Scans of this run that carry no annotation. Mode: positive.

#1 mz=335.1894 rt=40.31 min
57.0708[1]
116.0533[1]
149.0238[4]
192.9787[2]
194.9967[2]
197.0122[16]
198.0121[2]
198.9917[1]
209.0121[3]
210.9919[6]
211.0279[51]
212.0280[5]
213.0071[28]
214.0074[3]
214.9865[5]
227.0229[100]
228.0232[9]
229.0021[93]
230.0019[8]
230.9840[1]
231.0186[2]
232.9966[2]
245.0331[1]
247.0126[18]
248.0134[1]
267.0905[8]
283.0855[5]
335.1898[9]

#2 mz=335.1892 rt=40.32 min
57.0707[1]
149.0243[3]
194.9962[3]
197.0124[16]
209.0123[3]
210.9936[9]
211.0279[50]
212.0286[5]
213.0072[30]
214.0068[3]
214.9864[6]
227.0229[100]
228.0233[8]
229.0022[97]
230.0020[9]
230.9810[1]
231.0170[2]
247.0126[10]
267.0904[7]
283.0856[4]
335.1895[7]

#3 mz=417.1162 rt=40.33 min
57.0707[8]
59.9911[4]
116.0535[27]
148.0762[100]
149.0235[3]
149.0792[4]
172.1160[71]
173.1188[3]
236.0600[40]
237.0620[2]

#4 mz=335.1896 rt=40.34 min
57.0709[1]
116.0536[1]
149.0239[4]
192.9792[2]
194.9966[3]
197.0123[15]
198.0123[1]
209.0118[3]
210.9918[5]
211.0279[52]
212.0278[5]
213.0072[30]
214.0077[3]
214.9863[5]
227.0229[100]
228.0230[9]
229.0021[92]
230.0020[8]
230.9838[1]
231.0200[1]
232.9975[2]
245.0336[2]
247.0126[17]
248.0129[2]
248.9930[1]
267.0904[8]
283.0855[5]
335.1897[8]

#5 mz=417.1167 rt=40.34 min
57.0708[7]
59.9911[4]
69.0706[1]
71.0863[1]
116.0535[26]
148.0761[100]
149.0237[4]
149.0795[4]
172.1160[72]
173.1191[3]
236.0358[1]
236.0599[36]
237.0623[2]

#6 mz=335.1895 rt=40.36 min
57.0707[1]
149.0240[4]
192.9795[2]
194.9964[2]
197.0123[16]
198.0121[1]
209.0118[3]
210.9919[5]
211.0279[51]
212.0286[5]
213.0071[28]
214.0080[2]
214.9865[6]
227.0229[100]
228.0229[9]
229.0020[95]
230.0020[8]
230.9811[1]
231.0156[1]
232.9967[1]
247.0128[13]
267.0905[7]
283.0854[5]
335.1899[8]

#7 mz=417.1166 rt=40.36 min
57.0708[9]
59.9911[4]
69.0707[2]
71.0866[1]
85.1021[1]
116.0535[29]
148.0762[100]
149.0239[5]
149.0796[4]
172.1160[73]
173.1191[3]
236.0600[37]
237.0630[2]

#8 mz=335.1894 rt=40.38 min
149.0237[4]
194.9963[3]
197.0122[15]
209.0116[3]
210.9952[7]
211.0278[50]
212.0282[4]
213.0070[25]
214.0072[2]
214.9868[6]
227.0228[100]
228.0229[9]
229.0020[89]
230.0020[8]
230.9810[2]
247.0126[11]
267.0902[7]
283.0859[5]
335.1892[7]

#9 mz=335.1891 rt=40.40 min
149.0235[4]
168.9827[1]
192.9803[1]
194.9967[4]
197.0122[16]
198.0126[1]
209.0117[4]
210.9931[10]
211.0278[51]
212.0279[5]
213.0072[27]
214.0065[1]
214.9864[6]
227.0229[97]
228.0229[7]
229.0020[100]
230.0019[8]
230.9819[1]
232.9971[1]
247.0128[7]
267.0896[3]
283.0856[4]
335.1900[4]

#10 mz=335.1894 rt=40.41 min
149.0239[3]
197.0123[17]
209.0127[3]
210.9952[6]
211.0279[53]
212.0278[5]
213.0072[29]
214.0071[2]
214.9867[4]
227.0229[100]
228.0234[9]
229.0021[94]
230.0019[9]
231.0163[2]
232.9972[2]
247.0126[16]
267.0905[9]
283.0860[5]
335.1899[9]

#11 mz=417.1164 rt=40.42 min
57.0707[8]
59.9911[4]
69.0707[3]
71.0864[3]
116.0535[24]
148.0761[100]
149.0238[5]
149.0791[4]
172.1160[70]
173.1195[1]
236.0600[40]
237.0633[1]

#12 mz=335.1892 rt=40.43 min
60.9930[2]
79.8715[2]
125.9345[2]
149.0235[2]
166.9859[2]
192.9787[2]
194.9552[1]
197.0122[14]
209.0125[2]
210.9910[7]
211.0280[48]
212.0281[2]
213.0075[24]
214.0070[2]
214.9859[7]
227.0228[98]
228.0233[10]
229.0021[100]
230.0016[6]
247.0132[13]
248.0116[2]
267.0901[3]
283.0843[2]
304.9092[1]
309.1135[1]
335.1885[8]

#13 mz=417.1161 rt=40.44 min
57.0708[9]
59.9912[4]
69.0707[3]
71.0864[3]
83.0862[1]
116.0535[30]
148.0761[100]
149.0237[7]
149.0799[4]
172.1159[69]
173.1188[2]
236.0599[30]

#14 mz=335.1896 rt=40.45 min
149.0239[3]
166.9860[2]
192.9803[2]
194.9968[2]
197.0123[14]
209.0117[3]
210.9921[6]
211.0279[51]
212.0276[4]
213.0071[29]
214.0074[2]
214.9862[5]
227.0229[100]
228.0229[9]
229.0021[95]
230.0019[9]
230.9821[1]
231.0163[2]
232.9968[1]
245.0335[2]
247.0127[18]
248.0132[2]
267.0909[8]
283.0854[6]
335.1904[10]

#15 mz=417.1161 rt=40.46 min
57.0708[11]
59.9911[5]
69.0708[3]
71.0863[3]
85.1022[2]
116.0535[30]
148.0762[100]
149.0238[9]
149.0798[4]
172.1160[75]
173.1192[3]
236.0598[34]
237.0625[2]

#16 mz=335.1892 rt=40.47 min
149.0237[3]
192.9799[1]
194.9965[3]
197.0123[15]
209.0123[3]
210.9946[7]
211.0279[53]
212.0277[4]
213.0072[28]
214.0073[3]
214.9864[5]
227.0229[100]
228.0235[9]
229.0021[94]
230.0023[7]
247.0129[12]
267.0905[9]
283.0854[5]
335.1893[9]

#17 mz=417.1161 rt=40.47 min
57.0708[9]
59.9910[3]
69.0708[2]
71.0864[3]
95.9637[2]
116.0533[27]
148.0762[100]
149.0234[4]
149.0795[2]
172.1160[75]
182.1717[2]
208.1284[2]
236.0602[38]
240.0371[2]
325.2336[2]
325.7591[2]

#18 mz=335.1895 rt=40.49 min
57.0706[1]
149.0240[4]
166.9864[1]
168.9820[1]
192.9804[2]
194.9965[3]
197.0123[17]
198.0115[1]
198.9914[1]
209.0120[3]
210.9938[8]
211.0279[51]
212.0279[4]
213.0072[28]
214.0078[2]
214.9863[5]
227.0229[100]
228.0232[8]
229.0021[100]
230.0022[8]
230.9835[2]
232.9967[1]
247.0128[11]
248.9918[1]
267.0906[5]
283.0857[4]
335.1901[4]

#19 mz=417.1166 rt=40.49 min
57.0708[8]
59.9912[2]
69.0707[5]
71.0864[2]
83.0863[1]
116.0534[28]
148.0761[100]
149.0238[11]
149.0793[4]
172.1160[75]
173.1189[2]
236.0597[37]
236.0820[2]
237.0616[1]

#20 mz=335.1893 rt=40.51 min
149.0237[3]
168.9825[1]
192.9799[1]
194.9967[2]
197.0123[16]
209.0121[2]
210.9916[5]
211.0278[53]
212.0280[4]
213.0071[27]
214.0082[3]
214.9864[4]
227.0228[100]
228.0228[9]
229.0021[90]
230.0026[7]
230.9818[2]
231.0184[2]
247.0128[15]
248.0123[2]
267.0899[7]
283.0854[6]
335.1902[9]

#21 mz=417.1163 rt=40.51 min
57.0707[12]
59.9911[4]
69.0707[4]
71.0862[4]
85.1020[2]
116.0535[33]
148.0762[100]
149.0237[10]
149.0790[4]
172.1159[72]
173.1190[3]
203.0762[1]
236.0597[30]

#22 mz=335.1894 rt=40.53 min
149.0237[3]
192.9803[2]
194.9965[3]
197.0124[17]
209.0120[3]
210.9918[6]
211.0279[53]
212.0281[5]
213.0072[32]
214.0070[1]
214.9864[6]
227.0228[100]
228.0235[8]
229.0021[98]
230.0020[8]
230.9826[1]
247.0125[12]
267.0901[7]
283.0854[6]
335.1892[6]

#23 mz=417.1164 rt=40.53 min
57.0708[8]
59.9912[3]
69.0710[3]
85.1019[2]
116.0534[23]
148.0760[100]
149.0238[14]
172.1160[69]
193.2316[2]
203.0767[3]
236.0597[34]
314.1770[2]
392.9118[2]

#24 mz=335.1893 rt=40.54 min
149.0233[3]
166.9861[1]
192.9789[1]
194.9966[3]
197.0125[17]
209.0129[3]
210.9949[6]
211.0279[55]
212.0277[5]
213.0073[27]
214.9872[5]
227.0228[100]
228.0229[8]
229.0021[96]
230.0021[9]
232.9960[1]
247.0124[15]
248.9908[1]
267.0905[9]
283.0862[7]
335.1898[10]

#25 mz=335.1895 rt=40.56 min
149.0239[3]
166.9860[1]
192.9810[2]
194.9965[2]
197.0122[17]
209.0117[3]
210.9919[5]
211.0279[47]
212.0278[4]
213.0072[26]
214.0068[3]
214.9866[5]
227.0229[100]
228.0228[8]
229.0022[94]
230.0021[8]
231.0169[2]
245.0344[2]
247.0128[19]
267.0906[5]
283.0862[4]
335.1894[6]

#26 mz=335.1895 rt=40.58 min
149.0237[4]
166.9866[2]
168.9819[1]
192.9805[1]
194.9966[3]
197.0124[15]
198.0127[1]
209.0121[3]
210.9951[7]
211.0280[51]
212.0283[5]
213.0072[29]
214.0071[3]
214.9865[5]
227.0229[100]
228.0231[9]
229.0022[93]
230.0022[8]
231.0194[2]
232.9968[1]
245.0338[1]
247.0128[17]
248.0139[1]
252.0175[1]
267.0902[6]
283.0855[4]
335.1897[6]

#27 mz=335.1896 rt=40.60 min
149.0240[3]
166.9857[2]
192.9794[2]
194.9973[3]
197.0123[18]
209.0125[3]
210.9918[6]
211.0278[54]
212.0279[5]
213.0071[29]
214.0069[2]
214.9865[6]
227.0228[100]
228.0231[9]
229.0021[95]
230.0019[9]
230.9817[1]
232.9971[2]
245.0327[2]
247.0127[16]
248.0137[2]
267.0905[7]
283.0851[5]
335.1903[6]

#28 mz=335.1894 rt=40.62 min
149.0240[4]
166.9869[2]
168.9818[3]
192.9816[1]
194.9961[2]
197.0123[14]
209.0117[3]
210.9921[4]
211.0279[49]
212.0276[4]
213.0072[28]
214.0086[3]
214.9870[4]
227.0229[100]
228.0230[8]
229.0021[90]
230.0022[8]
230.9812[1]
231.0165[1]
232.9973[3]
245.0335[2]
247.0127[21]
248.0137[1]
248.9924[1]
267.0902[7]
283.0851[6]
335.1897[8]

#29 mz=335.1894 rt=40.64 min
149.0239[4]
166.9865[2]
168.9816[3]
192.9803[2]
194.9963[3]
197.0123[14]
209.0115[3]
210.9917[6]
211.0278[52]
212.0277[4]
213.0071[31]
214.0072[2]
214.9863[5]
227.0228[100]
228.0231[9]
229.0021[92]
230.0021[9]
231.0185[1]
232.9963[2]
245.0343[1]
247.0126[15]
248.0131[1]
267.0904[6]
283.0859[4]
335.1902[5]

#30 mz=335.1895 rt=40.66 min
149.0239[4]
166.9861[3]
168.9819[3]
192.9792[2]
194.9964[2]
197.0123[16]
198.0128[1]
198.9912[1]
209.0119[3]
210.9917[5]
211.0280[50]
212.0283[5]
213.0072[28]
214.0067[2]
214.9866[5]
227.0229[100]
228.0232[9]
229.0021[89]
230.0022[7]
230.9812[1]
231.0189[2]
232.9976[2]
245.0332[1]
247.0127[20]
248.0122[2]
267.0909[6]
283.0857[4]
335.1896[6]

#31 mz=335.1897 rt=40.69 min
148.0765[2]
149.0236[4]
166.9864[4]
168.9818[4]
192.9792[2]
194.9959[2]
197.0123[15]
209.0124[3]
210.9924[5]
211.0279[49]
212.0273[4]
213.0070[27]
214.0079[3]
214.9862[5]
227.0228[100]
228.0231[8]
229.0021[87]
230.0025[6]
230.9823[2]
231.0164[1]
232.9964[2]
245.0340[1]
247.0126[23]
248.0136[2]
267.0903[7]
283.0858[6]
335.1902[7]

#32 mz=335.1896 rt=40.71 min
116.0532[1]
148.0760[1]
149.0239[5]
166.9858[4]
168.9819[5]
192.9809[2]
194.9966[2]
197.0123[14]
209.0120[3]
210.9922[4]
211.0277[49]
212.0285[4]
213.0072[27]
214.0086[2]
214.9864[5]
227.0228[100]
228.0235[8]
229.0020[87]
230.0019[7]
232.9973[2]
245.0336[2]
247.0127[20]
248.0128[2]
267.0905[8]
283.0847[5]
335.1896[7]

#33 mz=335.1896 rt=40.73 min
57.0707[2]
148.0762[2]
149.0238[5]
166.9864[7]
168.9821[6]
192.9796[2]
194.9974[1]
197.0123[15]
209.0119[3]
210.9945[5]
211.0278[51]
212.0279[4]
213.0071[28]
214.0076[2]
214.9865[4]
227.0228[100]
228.0229[10]
229.0020[86]
230.0020[7]
231.0163[2]
232.9970[2]
245.0333[2]
247.0126[25]
248.0140[2]
252.0187[2]
267.0908[9]
283.0858[6]
335.1899[11]

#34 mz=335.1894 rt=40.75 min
57.0707[1]
149.0238[5]
166.9860[4]
168.9818[4]
192.9790[2]
194.9964[2]
197.0124[15]
209.0118[4]
210.9923[5]
211.0279[50]
212.0281[5]
213.0071[27]
214.0074[2]
214.9864[5]
227.0229[100]
228.0230[9]
229.0021[86]
230.0021[7]
231.0182[2]
232.9971[2]
245.0331[1]
247.0127[23]
248.0128[2]
252.0174[1]
267.0905[10]
283.0855[6]
335.1896[9]

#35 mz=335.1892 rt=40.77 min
57.0707[1]
149.0239[5]
166.9862[4]
168.9820[5]
192.9779[2]
194.9969[2]
197.0123[15]
198.0124[1]
209.0119[3]
210.9950[6]
211.0279[51]
212.0279[4]
213.0071[28]
214.0070[2]
214.9866[6]
227.0229[100]
228.0228[9]
229.0021[94]
230.0021[7]
230.9844[2]
231.0200[2]
232.9968[2]
245.0339[2]
247.0127[18]
248.0129[2]
267.0907[6]
283.0854[4]
335.1897[5]

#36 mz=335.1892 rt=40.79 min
57.0707[1]
149.0240[5]
166.9865[6]
168.9819[6]
192.9811[1]
197.0123[13]
209.0114[3]
210.9918[4]
211.0278[49]
212.0283[4]
213.0072[29]
214.0076[2]
214.9868[4]
227.0229[100]
228.0229[9]
229.0020[84]
230.0023[6]
231.0186[3]
232.9978[3]
245.0327[2]
247.0126[28]
248.0123[2]
248.9928[2]
250.0388[2]
252.0175[1]
267.0907[10]
283.0854[7]
335.1899[11]

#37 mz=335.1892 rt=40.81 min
90.1050[2]
122.0888[2]
139.1840[2]
148.0760[2]
165.9783[5]
166.9863[100]
167.9889[11]
168.9819[92]
169.9851[4]
170.0189[9]
184.0346[3]
197.0123[3]
210.9919[3]
211.0277[23]
213.0074[10]
227.0231[46]
228.0214[3]
229.0022[42]
247.0116[2]
257.0203[3]
295.1324[10]
316.1552[2]
327.1543[27]
327.6556[17]

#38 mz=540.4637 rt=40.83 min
57.0708[11]
59.9911[6]
65.9104[1]
69.0708[1]
71.0864[1]
74.8781[1]
75.9144[1]
83.0862[1]
116.0534[32]
148.0761[3]
172.1159[38]
173.1193[1]
204.0888[1]
206.1038[16]
207.1080[1]
236.0599[3]
270.1322[1]
271.1399[1]
540.4647[100]

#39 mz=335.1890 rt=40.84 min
135.8321[2]
149.0235[6]
165.9786[2]
166.9863[80]
167.9743[4]
167.9889[9]
168.9819[73]
169.9845[2]
192.9785[2]
194.9963[2]
197.0123[13]
199.9460[2]
209.0105[2]
210.9909[8]
211.0277[45]
213.0071[23]
214.0078[2]
214.9856[3]
227.0228[100]
228.0231[8]
229.0020[81]
230.0021[6]
247.0129[11]
257.0197[1]
267.0900[13]
283.0853[9]
327.1530[2]
335.1894[20]

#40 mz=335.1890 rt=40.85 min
149.0231[6]
165.9785[2]
166.9863[61]
167.9753[1]
167.9894[7]
168.9819[60]
169.9849[4]
194.9967[2]
197.0123[16]
199.9467[3]
209.0119[4]
210.9939[7]
211.0278[55]
211.0482[2]
212.0286[2]
213.0071[24]
214.0075[1]
214.9861[5]
227.0228[100]
228.0228[7]
229.0021[95]
230.0017[8]
247.0129[12]
267.0903[12]
268.0928[1]
283.0854[10]
327.1553[4]
335.1893[18]

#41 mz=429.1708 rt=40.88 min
55.0551[3]
57.0708[39]
59.9911[21]
86.0973[2]
88.0224[1]
89.0427[7]
91.0583[2]
116.0534[100]
117.0571[2]
128.1440[4]
130.0687[2]
148.0763[1]
149.0453[1]
151.0246[2]
167.0560[2]
169.0352[6]
170.0356[1]
172.1159[83]
173.1196[4]
204.0882[34]
205.0909[2]
209.0511[7]
224.0746[8]
225.0812[1]
236.0597[6]
359.0288[3]

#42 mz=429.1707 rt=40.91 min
55.0551[4]
57.0708[40]
59.9911[20]
86.0972[2]
89.0427[7]
116.0534[100]
117.0572[2]
128.1442[4]
130.0688[3]
169.0353[2]
172.1159[75]
173.1198[4]
204.0882[32]
209.0508[5]
224.0743[7]
236.0599[7]

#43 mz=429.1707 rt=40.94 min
55.0552[5]
57.0708[44]
59.9911[19]
89.0426[9]
116.0534[100]
128.1437[2]
135.0718[1]
172.1160[67]
173.1191[2]
204.0881[26]
205.0914[1]
209.0514[7]
224.0747[6]
225.0798[1]
236.0601[6]

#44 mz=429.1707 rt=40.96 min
55.0552[3]
57.0708[42]
59.9911[21]
86.0974[1]
89.0427[7]
116.0534[100]
117.0570[1]
118.0690[1]
128.1438[4]
130.0691[2]
169.0350[1]
172.1160[88]
173.1193[3]
204.0680[1]
204.0881[39]
209.0511[4]
224.0741[8]
236.0603[6]

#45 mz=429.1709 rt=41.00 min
55.0551[4]
57.0708[37]
59.9911[18]
89.0427[7]
116.0534[100]
117.0569[3]
128.1438[3]
130.0690[2]
172.1159[86]
173.1192[4]
202.0692[1]
204.0882[36]
205.0892[1]
209.0510[6]
224.0750[9]
236.0605[6]

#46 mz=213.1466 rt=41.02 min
57.0709[1]
69.0708[1]
95.0866[1]
141.0012[2]
152.0527[1]
158.0273[1]
166.0092[2]
182.0282[1]
188.0536[14]
194.0403[4]
203.0770[21]
210.0589[7]
213.1468[100]

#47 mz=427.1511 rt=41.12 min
169.0892[1]
171.1045[4]
201.0609[2]
202.0691[100]
203.0754[12]
209.0509[10]
224.0745[26]
225.0813[2]

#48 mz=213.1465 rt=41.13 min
57.0707[1]
69.0707[1]
83.0866[1]
97.1020[1]
141.0010[2]
166.0091[2]
188.0536[13]
194.0400[4]
203.0770[23]
210.0591[9]
213.1467[100]

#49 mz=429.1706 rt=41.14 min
55.0551[4]
57.0708[39]
59.9912[22]
89.0427[6]
116.0535[100]
117.0570[3]
118.0693[2]
128.1442[4]
130.0688[2]
172.1159[80]
173.1195[4]
202.0686[3]
203.0725[3]
204.0883[30]
209.0508[6]
224.0753[9]
236.0597[6]

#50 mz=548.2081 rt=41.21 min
57.0708[9]
59.9911[5]
116.0535[31]
123.1176[1]
148.0762[100]
149.0795[5]
151.0453[2]
172.1160[36]
173.1193[1]
178.0328[2]
179.0405[4]
183.0355[15]
204.0885[1]

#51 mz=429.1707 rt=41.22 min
55.0552[2]
57.0708[39]
59.9912[22]
89.0425[7]
116.0535[100]
117.0565[2]
128.1439[1]
128.9430[1]
130.0689[2]
172.1159[82]
173.1188[2]
202.0688[2]
203.0720[1]
204.0882[35]
205.0917[1]
209.0509[5]
224.0739[8]
236.0599[6]
236.0813[1]

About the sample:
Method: hydroxyl derivatization
Run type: blank
Dataset: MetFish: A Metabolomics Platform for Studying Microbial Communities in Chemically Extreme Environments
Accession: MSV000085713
